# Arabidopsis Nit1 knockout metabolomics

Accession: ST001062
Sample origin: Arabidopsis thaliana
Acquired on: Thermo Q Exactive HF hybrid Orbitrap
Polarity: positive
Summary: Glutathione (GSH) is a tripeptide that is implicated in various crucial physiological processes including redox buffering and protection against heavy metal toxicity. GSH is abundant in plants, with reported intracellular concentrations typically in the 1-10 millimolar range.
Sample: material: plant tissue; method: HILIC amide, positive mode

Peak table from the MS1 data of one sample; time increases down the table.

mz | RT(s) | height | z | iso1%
230.1866 | 512 | 1.3e6 | - | -
207.0978 | 512 | 8.2e5 | - | -
61.0399 | 512 | 2.2e6 | - | -
134.0561 | 512 | 1.5e6 | - | -
323.1313 | 512 | 1.4e6 | - | -
215.0179 | 513 | 4.2e6 | - | -
375.0988 | 513 | 3.8e6 | 1 | 8
279.1192 | 513 | 2.2e6 | - | -
118.0653 | 513 | 2.0e6 | - | -
130.0561 | 513 | 1.1e6 | - | -
102.1279 | 513 | 1.1e6 | - | -
189.0872 | 513 | 9.2e5 | - | -
337.1107 | 513 | 5.9e5 | - | -
232.1199 | 513 | 1.3e6 | - | -
244.1296 | 513 | 1.3e6 | - | -
163.1330 | 514 | 2.4e6 | - | -
214.0777 | 514 | 8.4e5 | - | -
77.0390 | 514 | 6.5e5 | - | -
346.1252 | 514 | 5.9e5 | - | -
221.1137 | 514 | 5.4e5 | - | -
185.0325 | 514 | 2.3e6 | - | -
87.0553 | 514 | 1.5e6 | - | -
219.0979 | 514 | 1.1e6 | - | -
305.1348 | 515 | 2.8e6 | 1 | 14
222.0976 | 515 | 6.8e5 | - | -
309.0586 | 515 | 2.5e6 | 1 | 8
156.1134 | 515 | 8.6e5 | - | -
309.1160 | 515 | 8.1e5 | - | -
204.0870 | 515 | 6.4e5 | - | -
92.0370 | 515 | 5.4e5 | - | -
150.0763 | 516 | 1.0e6 | - | -
98.0238 | 516 | 9.7e5 | - | -
173.0150 | 516 | 7.8e5 | - | -
264.1084 | 516 | 6.0e5 | - | -
265.1146 | 516 | 5.0e6 | 1 | 11
184.0736 | 516 | 3.3e6 | - | -
134.0581 | 516 | 2.7e6 | - | -
74.0237 | 516 | 2.3e6 | - | -
70.0289 | 516 | 1.2e6 | - | -
255.0592 | 517 | 8.9e5 | - | -
475.1777 | 517 | 7.3e5 | - | -
214.1021 | 517 | 6.5e5 | - | -
271.0330 | 517 | 6.1e5 | - | -
365.1059 | 518 | 3.8e6 | 1 | 12
233.1129 | 518 | 7.4e5 | - | -
322.1071 | 518 | 6.6e5 | - | -
172.0202 | 518 | 5.9e5 | - | -
382.1226 | 518 | 5.9e5 | - | -
280.1141 | 519 | 8.5e5 | - | -
381.0797 | 519 | 1.6e6 | 1 | 12
177.0249 | 519 | 7.4e5 | - | -
361.1834 | 519 | 6.6e5 | - | -
133.0685 | 519 | 2.6e6 | - | -
171.0765 | 519 | 1.7e6 | - | -
218.1138 | 519 | 1.6e6 | - | -
147.5669 | 519 | 9.0e5 | - | -
148.5569 | 519 | 8.9e5 | - | -
105.0739 | 519 | 7.7e5 | - | -
87.0634 | 519 | 7.3e5 | - | -
131.0472 | 519 | 6.9e5 | - | -
131.0341 | 520 | 1.8e6 | - | -
153.0918 | 520 | 7.7e5 | - | -
274.2128 | 520 | 5.6e5 | - | -
85.0285 | 520 | 1.5e6 | - | -
295.1139 | 520 | 7.6e5 | - | -
150.2742 | 520 | 7.6e5 | - | -
77.0388 | 520 | 5.8e5 | - | -
159.0304 | 520 | 5.6e5 | - | -
149.0577 | 520 | 3.6e6 | - | -
124.0395 | 520 | 2.9e6 | - | -
186.0165 | 520 | 1.4e6 | - | -
150.0731 | 520 | 6.4e5 | - | -
113.0711 | 521 | 3.4e6 | - | -
172.1447 | 521 | 1.9e6 | - | -
279.1012 | 521 | 1.3e6 | - | -
373.1811 | 522 | 5.2e6 | 1 | 12
177.1002 | 522 | 4.5e6 | - | -
70.0652 | 522 | 2.3e6 | - | -
133.0973 | 522 | 1.6e6 | - | -
195.0979 | 522 | 1.2e6 | - | -
158.0927 | 522 | 9.6e5 | - | -
160.0742 | 522 | 9.6e5 | - | -
130.0976 | 522 | 8.4e5 | - | -
368.7341 | 522 | 7.0e5 | - | -
116.0708 | 523 | 4.3e6 | 1 | 3
115.0868 | 523 | 2.3e6 | - | -
114.0551 | 523 | 1.8e6 | - | -
224.1132 | 523 | 1.2e6 | - | -
177.0872 | 523 | 8.1e5 | - | -
203.0530 | 523 | 8.4e5 | - | -
98.0602 | 523 | 6.7e5 | - | -
88.0758 | 524 | 5.2e6 | 1 | 6
102.0552 | 524 | 5.0e6 | - | -
441.1556 | 524 | 2.1e6 | 1 | 22
288.2035 | 524 | 9.6e5 | - | -
74.0965 | 525 | 2.8e6 | 1 | 7
171.1494 | 525 | 1.9e6 | 1 | 11
148.0795 | 525 | 1.5e6 | - | -
280.0853 | 525 | 1.3e6 | 1 | 11
156.0769 | 525 | 1.1e6 | - | -
